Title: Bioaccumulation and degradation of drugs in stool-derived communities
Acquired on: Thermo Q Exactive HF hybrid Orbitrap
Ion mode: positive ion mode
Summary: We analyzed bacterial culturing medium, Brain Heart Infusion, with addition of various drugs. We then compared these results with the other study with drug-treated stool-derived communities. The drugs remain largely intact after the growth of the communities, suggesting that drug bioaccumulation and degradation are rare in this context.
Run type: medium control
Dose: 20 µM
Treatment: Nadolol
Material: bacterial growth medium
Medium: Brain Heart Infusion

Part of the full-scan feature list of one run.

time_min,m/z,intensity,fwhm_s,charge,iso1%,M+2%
2.10,273.1268,3.0e6,2,1,12,-
2.10,388.2920,1.8e6,3,1,20,-
2.10,319.1654,1.7e6,3,-,-,-
2.10,176.1281,1.2e6,2,-,-,-
2.10,337.2234,1.0e6,3,-,-,-
2.10,143.1179,8.1e5,3,-,-,-
2.10,447.2602,6.7e5,8,-,-,-
2.10,355.1867,5.0e5,6,-,-,-
2.10,459.2633,4.2e5,7,-,-,-
2.10,238.1076,4.2e5,1,-,-,-
2.10,742.4490,3.7e5,2,-,-,-
2.10,69.7919,3.4e5,2,-,-,-
2.10,102.0552,3.4e5,10,-,-,-
2.10,485.3449,3.3e6,3,1,29,-
2.10,252.1820,1.3e6,2,-,-,-
2.10,199.1441,1.3e6,4,-,-,-
2.10,215.1390,1.1e6,3,-,-,-
2.10,159.1128,1.1e6,3,-,-,-
2.10,147.0764,8.5e5,2,-,-,-
2.10,218.1387,7.6e5,2,-,-,-
2.10,226.1548,6.3e5,3,-,-,-
2.10,643.3823,4.6e5,2,-,-,-
2.10,244.1289,4.3e5,2,-,-,-
2.10,215.0852,3.4e5,3,-,-,-
2.11,269.0881,4.5e6,3,1,12,-
2.11,132.1132,4.0e6,3,-,-,-
2.11,213.0872,1.3e6,3,-,-,-
2.11,449.2740,8.7e5,3,-,-,-
2.11,301.2232,8.1e5,3,-,-,-
2.11,247.1290,6.8e5,5,-,-,-
2.11,154.0976,5.4e5,4,-,-,-
2.11,245.1288,4.7e5,2,-,-,-
2.11,280.1658,4.7e5,3,-,-,-
2.12,564.3507,2.3e6,2,-,-,-
2.12,503.1998,2.3e6,2,1,27,-
2.12,739.4136,1.4e6,2,-,-,-
2.12,576.3503,1.2e6,2,-,-,-
2.12,271.1650,1.1e6,4,-,-,-
2.12,207.1239,6.9e5,6,-,-,-
2.12,267.1338,4.0e5,4,-,-,-
2.12,694.4473,4.0e5,2,-,-,-
2.12,407.2388,3.4e6,3,1,19,-
2.12,231.1164,2.6e6,16,-,-,-
2.12,110.0715,2.5e6,2,-,-,-
2.12,234.1123,2.3e6,2,-,-,-
2.12,443.2501,1.3e6,3,-,-,-
2.12,256.2021,1.3e6,2,-,-,-
2.12,649.3323,1.1e6,3,-,-,-
2.12,82.0536,1.1e6,2,-,-,-
2.12,673.3188,9.0e5,3,-,-,-
2.12,482.2973,7.4e5,2,-,-,-
2.13,238.1915,3.3e6,2,-,-,-
2.13,562.3350,2.0e6,2,-,-,-
2.13,282.1923,1.5e6,2,-,-,-
2.13,150.0775,1.1e6,2,-,-,-
2.13,287.1711,8.6e5,2,-,-,-
2.13,69.7046,7.9e5,3,-,-,-
2.13,431.2321,7.9e5,6,-,-,-
2.13,694.4137,7.8e5,2,-,-,-
2.13,314.1788,7.3e5,3,-,-,-
2.13,350.2070,6.5e5,4,-,-,-
2.13,233.1032,6.1e5,2,-,-,-
2.13,234.1057,5.7e5,4,-,-,-
2.13,387.2602,5.6e5,2,-,-,-
2.13,249.1600,4.9e5,6,-,-,-
2.13,226.1184,4.8e5,3,-,-,-
2.13,69.7058,4.6e5,3,-,-,-
2.13,81.0456,4.1e5,2,-,-,-
2.13,185.0920,4.1e5,4,-,-,-
2.13,156.8352,4.0e5,3,-,-,-
2.13,210.1236,3.5e5,5,-,-,-
2.13,791.4159,3.4e5,7,-,-,-
2.14,357.2284,4.2e6,2,1,20,-
2.14,195.1606,2.8e6,2,-,-,-
2.14,169.0971,2.6e6,2,-,-,-
2.14,344.1816,1.7e6,2,-,-,-
2.14,207.1130,1.1e6,3,-,-,-
2.14,137.0710,6.8e5,2,-,-,-
2.14,304.1767,3.8e6,2,-,-,-
2.14,324.1455,3.4e6,2,-,-,-
2.14,83.0495,3.3e6,2,-,-,-
2.14,528.2485,1.6e6,3,-,-,-
2.14,364.2233,7.8e5,2,-,-,-
2.14,67.5474,7.6e5,3,-,-,-
2.14,273.1447,6.3e5,2,-,-,-
2.14,544.3132,5.6e5,2,-,-,-
2.14,159.0917,5.6e5,2,-,-,-
2.14,665.3056,5.2e5,3,-,-,-
2.14,497.3443,5.2e5,3,-,-,-
2.14,282.1820,4.8e5,3,-,-,-
2.14,191.0928,3.5e5,2,-,-,-
2.15,224.1757,2.3e6,2,-,-,-
2.15,297.1267,2.2e6,3,1,15,-
2.15,202.1550,9.5e5,3,-,-,-
2.15,754.4497,6.8e5,2,-,-,-
2.15,118.0976,6.6e5,2,-,-,-
2.15,172.0969,4.3e5,3,-,-,-
2.15,98.0716,4.2e5,2,-,-,-
2.16,183.1128,1.6e6,6,-,-,-
2.16,294.1672,1.4e6,2,-,-,-
2.16,214.1072,8.6e5,2,-,-,-
2.16,236.1368,5.2e5,3,-,-,-
2.16,680.3982,4.5e5,3,-,-,-
2.16,229.0970,4.6e6,2,1,15,-
2.16,293.1721,2.3e6,2,-,-,-
2.16,257.1007,2.0e6,2,-,-,-
2.16,76.0761,1.3e6,2,-,-,-
2.16,335.0437,1.2e6,2,-,-,-
2.16,550.3350,1.1e6,2,1,32,-
2.16,673.4032,8.2e5,2,-,-,-
2.16,273.0746,8.1e5,4,-,-,-
2.16,82.0536,7.0e5,2,-,-,-
2.16,346.1610,5.2e5,3,-,-,-
2.16,101.0712,4.8e5,5,-,-,-
2.16,273.2175,4.7e5,2,-,-,-
2.16,217.1078,4.0e5,7,-,-,-
2.16,314.1496,3.5e5,4,-,-,-
2.17,725.3982,3.6e6,2,1,45,-
2.17,524.3444,2.7e6,3,1,32,-
2.17,235.0495,2.4e6,3,-,-,-
2.17,117.1024,1.0e6,2,-,-,-
2.17,549.3396,9.5e5,2,-,-,-
2.17,513.2686,9.0e5,2,-,-,-
2.17,479.2867,8.5e5,2,-,-,-
2.17,386.2759,7.5e5,5,-,-,-
2.17,374.2764,7.3e5,2,-,-,-
2.17,253.1183,5.6e5,5,-,-,-
2.17,507.2088,4.6e5,5,-,-,-
2.17,171.1128,4.6e5,8,-,-,-
2.17,582.3962,3.9e5,2,-,-,-
2.17,414.1872,3.5e5,4,-,-,-
2.17,596.3210,3.3e5,3,-,-,-
2.18,386.1683,2.1e6,1,-,-,-
2.18,581.3656,1.9e6,2,1,26,-
2.18,229.1547,1.5e6,4,-,-,-
2.18,657.3967,1.3e6,3,1,46,-
2.18,126.0663,1.1e6,3,-,-,-
2.18,422.2396,9.6e5,2,-,-,-
2.18,158.0965,9.3e5,2,-,-,-
2.18,413.2755,8.1e5,5,-,-,-
2.18,732.4652,6.7e5,2,-,-,-
2.18,224.1506,5.4e5,2,-,-,-
2.18,401.2758,5.2e5,4,-,-,-
2.18,421.2418,4.4e5,2,-,-,-
2.19,276.1707,4.3e6,2,1,18,-
2.19,221.1033,3.3e6,2,-,-,-
2.19,631.3198,2.6e6,2,1,22,-
2.19,173.1284,1.6e6,3,-,-,-
2.19,282.1562,1.6e6,3,-,-,-
2.19,225.1596,1.2e6,2,-,-,-
2.19,315.1914,9.2e5,2,-,-,-
2.19,433.2446,9.2e5,4,1,35,-
2.19,790.4131,7.7e5,7,-,-,-
2.19,253.1542,6.1e5,3,-,-,-
2.19,170.0811,5.4e5,3,-,-,-
2.19,243.1834,5.0e5,3,-,-,-
2.19,616.3812,5.0e5,2,-,-,-
2.19,220.1081,4.4e5,3,-,-,-
2.19,60.5469,4.3e5,3,-,-,-
2.19,255.1337,3.6e5,4,-,-,-
2.19,425.2761,3.6e5,3,-,-,-
2.19,393.2357,3.7e6,2,1,19,-
2.19,360.1947,3.0e6,6,1,18,7
2.19,638.3870,2.7e6,2,-,-,-
2.19,181.0971,1.2e6,4,-,-,-
2.19,399.2597,1.1e6,7,-,-,-
2.19,305.1495,1.1e6,2,-,-,-
2.19,602.3660,1.0e6,3,1,35,-
2.19,618.3607,8.6e5,2,-,-,-
2.19,399.2730,7.8e5,2,-,-,-
2.19,321.1444,7.5e5,2,-,-,-
2.19,228.0687,6.5e5,2,-,-,-
2.19,461.2427,6.5e5,4,-,-,-
2.19,724.3991,6.3e5,2,-,-,-
2.19,349.1759,5.8e5,3,-,-,-
2.19,60.5459,5.4e5,3,-,-,-
2.19,415.2191,5.1e5,3,-,-,-
2.19,498.3283,5.0e5,3,-,-,-
2.19,477.2711,4.7e5,4,-,-,-
2.19,317.1710,4.6e5,2,-,-,-
2.19,243.1341,4.0e5,5,-,-,-
2.20,213.1233,4.6e6,2,1,12,-
2.20,207.0876,4.0e6,2,-,-,-
2.20,455.2614,3.7e6,2,1,22,-
2.20,229.0641,3.6e6,2,1,10,-
2.20,303.1061,3.4e6,2,-,-,-
2.20,115.0868,3.1e6,2,-,-,-
2.20,153.0539,2.4e6,2,-,-,-
2.20,376.1603,2.0e6,2,-,-,-
2.20,258.1086,1.7e6,2,-,-,-
2.20,461.3331,1.6e6,2,1,22,-
2.20,548.2574,1.3e6,2,-,-,-
2.20,378.1658,1.2e6,2,-,-,-
2.20,210.1600,1.1e6,2,-,-,-
2.20,428.2504,8.8e5,2,-,-,-
2.20,355.1612,8.2e5,2,-,-,-
2.20,441.2231,7.5e5,5,1,36,-
2.20,414.2346,7.3e5,2,-,-,-
2.20,240.1229,6.9e5,2,-,-,-
2.20,210.1104,6.3e5,2,-,-,-
2.20,99.3006,6.1e5,2,-,-,-
2.20,519.2920,6.0e5,2,-,-,-
2.20,172.9564,5.9e5,3,-,-,-
2.20,419.1899,5.8e5,2,-,-,-
2.20,436.2191,5.7e5,2,-,-,-
2.20,441.2455,5.3e5,2,-,-,-
2.20,442.2658,5.2e5,2,-,-,-
2.20,170.0924,4.9e5,2,-,-,-
2.20,62.0357,4.7e5,3,-,-,-
2.20,99.3026,4.4e5,2,-,-,-
2.20,339.1662,3.9e5,4,-,-,-
2.20,588.3064,3.6e5,2,-,-,-
2.21,251.1138,3.5e6,2,-,-,-
2.21,185.1284,2.2e6,3,1,10,-
2.21,239.1389,1.6e6,3,-,-,-
2.21,268.1040,1.4e6,2,-,-,-
2.21,225.0870,1.3e6,2,-,-,-
2.21,236.1757,1.3e6,2,-,-,-
2.21,271.1652,1.2e6,2,-,-,-
2.21,346.2338,1.1e6,3,-,-,-
2.21,547.2974,9.4e5,2,1,29,-
2.21,182.0811,8.5e5,3,-,-,-
2.21,302.1710,8.1e5,3,-,-,-
2.21,185.0921,7.8e5,2,-,-,-
2.21,351.2022,7.1e5,2,-,-,-
2.21,259.1289,7.1e5,3,-,-,-
2.21,358.2084,6.8e5,2,-,-,-
2.21,145.1336,6.6e5,2,-,-,-
2.21,135.0302,6.1e5,2,-,-,-
2.21,236.0588,5.4e5,2,-,-,-
2.21,379.1974,5.1e5,2,-,-,-
2.21,190.1073,4.9e5,2,-,-,-
2.21,199.1076,4.8e5,6,-,-,-
2.21,228.1344,3.9e5,5,-,-,-
2.21,314.2073,3.9e5,2,-,-,-
2.21,394.1770,3.5e5,3,-,-,-
2.21,689.4345,3.3e6,3,1,35,8
2.21,404.1329,3.0e6,2,-,-,-
2.21,358.1426,2.5e6,4,1,14,-
2.21,604.3451,1.8e6,2,1,40,-
2.21,240.1706,1.7e6,2,-,-,-
2.21,209.1285,1.5e6,5,-,-,-
2.21,326.1710,1.4e6,7,-,-,-
2.21,335.1458,1.3e6,2,-,-,-
2.21,140.0818,1.2e6,2,-,-,-
2.21,88.0761,1.1e6,2,-,-,-
2.21,429.2343,1.1e6,2,-,-,-
2.21,484.3126,1.0e6,2,1,25,-
2.21,258.1337,9.6e5,3,-,-,-
2.21,217.1546,8.4e5,2,-,-,-
2.21,279.6679,8.0e5,2,-,-,-
2.21,232.1675,7.4e5,4,-,-,-
2.21,653.3393,6.7e5,3,1,36,-
2.21,232.1290,6.2e5,3,-,-,-
2.21,720.3815,5.9e5,3,-,-,-
2.21,250.1187,5.4e5,3,-,-,-
2.21,484.2766,4.6e5,2,-,-,-
2.21,183.0765,4.5e5,2,-,-,-
2.21,258.1448,4.4e5,4,-,-,-
2.21,298.2276,4.4e5,2,-,-,-
2.21,273.1559,4.4e5,2,-,-,-
2.21,123.0554,4.3e5,2,-,-,-
2.21,255.0799,4.1e5,2,-,-,-
2.21,188.1394,4.1e5,2,-,-,-
2.21,504.2917,4.0e5,3,-,-,-
2.21,189.1233,3.9e5,3,-,-,-
2.21,132.5753,3.7e5,2,-,-,-
2.21,458.2610,3.6e5,2,-,-,-
2.21,322.1395,3.4e5,2,-,-,-
2.22,344.1816,3.0e6,2,1,17,-
2.22,235.0747,1.8e6,3,-,-,-
2.22,345.2210,1.6e6,3,2,43,-
2.22,225.1234,1.4e6,3,-,-,-
2.22,553.2988,4.8e5,5,-,-,-
2.22,132.5721,4.8e5,2,-,-,-
2.22,483.2871,3.9e5,3,-,-,-
2.22,265.6525,3.7e5,2,-,-,-
2.23,233.1033,2.0e6,2,-,-,-
2.23,203.1292,1.1e6,2,-,-,-
2.23,193.0972,6.6e5,3,-,-,-
2.23,219.0975,5.8e5,4,-,-,-
2.23,350.2074,5.3e5,3,-,-,-
2.23,338.1822,2.1e6,2,1,19,-
2.23,419.2321,2.0e6,2,1,21,-
2.23,317.1817,1.2e6,3,-,-,-
2.23,474.2349,8.1e5,2,-,-,-
2.23,162.0761,7.2e5,3,-,-,-
2.23,228.1231,6.2e5,2,-,-,-
2.23,272.1238,3.8e5,3,-,-,-
2.24,713.0669,2.9e6,3,1,9,74
2.24,343.1876,2.8e6,2,1,16,-
2.24,711.0699,2.6e6,3,1,10,-
2.24,709.0729,1.5e6,2,-,-,-
2.24,717.0610,1.3e6,3,-,-,-
2.24,329.1498,1.1e6,2,1,20,-
2.24,334.1398,4.5e5,2,-,-,-
2.24,226.1185,4.4e5,2,-,-,-
2.24,444.0571,4.4e5,2,-,-,-
2.24,340.0473,3.6e5,2,-,-,-
2.24,499.0570,3.4e5,2,-,-,-
2.25,132.0656,2.7e6,2,-,-,-
2.25,146.0812,1.7e6,3,-,-,-
2.25,279.0986,1.2e6,4,-,-,-
2.25,229.0832,7.0e5,2,-,-,-
2.25,338.0501,5.4e5,2,-,-,-
2.25,446.0537,5.1e5,2,-,-,-
2.25,202.0822,2.8e6,2,-,-,-
2.25,247.1079,2.4e6,2,-,-,-
2.25,160.1080,2.2e6,3,-,-,-
2.25,195.1056,1.3e6,2,-,-,-
2.25,185.0556,1.1e6,2,-,-,-
2.25,375.1911,1.0e6,2,-,-,-
2.25,332.1276,6.9e5,2,-,-,-
2.25,130.0500,6.6e5,4,-,-,-
2.25,213.0867,5.4e5,2,-,-,-
2.25,496.2759,5.1e5,2,-,-,-
2.25,380.2179,3.9e5,4,-,-,-
2.26,253.0300,1.6e6,2,-,-,-
2.26,157.1084,1.3e6,2,-,-,-
2.26,63.7904,1.3e6,2,-,-,-
2.26,336.1919,1.2e6,7,-,-,-
2.26,490.2759,1.1e6,4,-,-,-
2.26,371.1928,8.4e5,2,-,-,-
2.26,249.1237,5.0e5,2,-,-,-
2.26,401.7631,4.1e5,2,-,-,-
2.27,141.1022,4.3e6,2,-,-,-
2.27,273.1917,2.4e6,2,-,-,-
2.27,287.1715,1.7e6,2,-,-,-
2.27,159.1241,1.5e6,2,-,-,-
2.27,84.9116,1.3e6,2,-,-,-
2.27,235.1438,1.1e6,2,-,-,-
2.27,217.1181,9.7e5,5,-,-,-
2.27,186.1236,7.9e5,1,-,-,-
2.27,223.1075,7.3e5,1,-,-,-
2.27,288.1558,6.3e5,5,-,-,-
2.27,256.1294,6.2e5,2,-,-,-
2.27,260.1429,4.0e6,2,-,-,-
2.27,227.1391,3.7e6,2,1,16,-
2.27,216.0979,3.4e6,3,-,-,-
2.27,84.0812,3.0e6,2,-,-,-
2.27,408.2240,2.8e6,1,-,-,-
2.27,196.0968,2.0e6,2,-,-,-
2.27,332.2182,1.8e6,4,-,-,-
2.27,199.0714,1.3e6,2,-,-,-
2.27,210.1005,1.2e6,2,-,-,-
2.27,213.1596,8.1e5,1,-,-,-
2.27,189.1134,7.7e5,1,-,-,-
2.27,321.1556,6.9e5,2,-,-,-
2.27,489.2703,6.5e5,2,-,-,-
2.27,201.1235,5.7e5,2,-,-,-
2.27,86.9090,5.1e5,2,-,-,-
2.28,499.1987,4.5e6,3,-,-,-
2.28,269.1261,2.5e6,2,-,-,-
2.28,477.2378,2.3e6,3,-,-,-
2.28,114.8929,1.5e6,3,-,-,-
2.28,96.3098,1.4e6,2,-,-,-
2.28,215.1390,1.4e6,2,-,-,-
2.28,601.3350,1.4e6,1,-,-,-
2.28,96.3116,1.0e6,2,-,-,-
2.28,712.4134,6.1e5,3,-,-,-
2.29,591.2898,1.9e6,4,-,-,-
2.29,206.0945,1.7e6,2,-,-,-
2.29,354.9417,8.6e5,1,-,-,-
2.29,272.1607,7.5e5,2,-,-,-
2.29,210.1285,4.2e6,2,-,-,-
2.29,146.0600,3.7e6,2,-,-,-
2.29,91.0546,3.4e6,2,-,-,-
2.29,144.0809,3.2e6,2,-,-,-
2.29,159.0918,3.1e6,2,-,-,-
2.29,664.1910,2.6e6,2,-,-,-
2.29,145.1083,1.8e6,3,-,-,-
2.29,315.1814,1.7e6,2,-,-,-
2.29,93.0702,1.5e6,2,-,-,-
2.29,77.0394,1.5e6,2,-,-,-
2.29,132.0807,1.5e6,3,-,-,-
2.29,353.1372,1.4e6,2,-,-,-
2.29,207.1129,1.2e6,2,-,-,-
2.29,192.0957,1.1e6,1,-,-,-
2.29,170.0599,8.7e5,2,-,-,-
2.29,102.0467,7.1e5,2,-,-,-
2.30,484.0436,3.1e6,2,-,-,-
2.30,457.1963,2.7e6,2,-,-,-
2.30,130.0652,2.2e6,3,-,-,-
2.30,315.9305,2.1e6,2,-,-,-
2.30,553.3343,1.8e6,5,1,43,-
2.30,244.0928,1.6e6,2,-,-,-
2.30,190.0862,1.4e6,2,-,-,-
2.30,201.0887,1.1e6,4,-,-,-
2.30,112.0508,1.1e6,2,-,-,-
2.30,317.9278,7.6e5,2,-,-,-
2.30,320.1717,5.9e5,2,-,-,-
2.30,104.0626,5.7e5,2,-,-,-
2.30,211.1443,5.6e5,3,-,-,-
2.31,325.9592,4.5e6,2,-,-,-
2.31,112.8959,4.5e6,3,-,-,-
2.31,282.0485,3.3e6,3,-,-,-
2.31,528.9942,2.7e6,2,-,-,-
2.31,437.2157,1.9e6,3,-,-,-
2.31,252.0455,1.9e6,4,-,-,-
2.31,404.1349,1.6e6,3,-,-,-
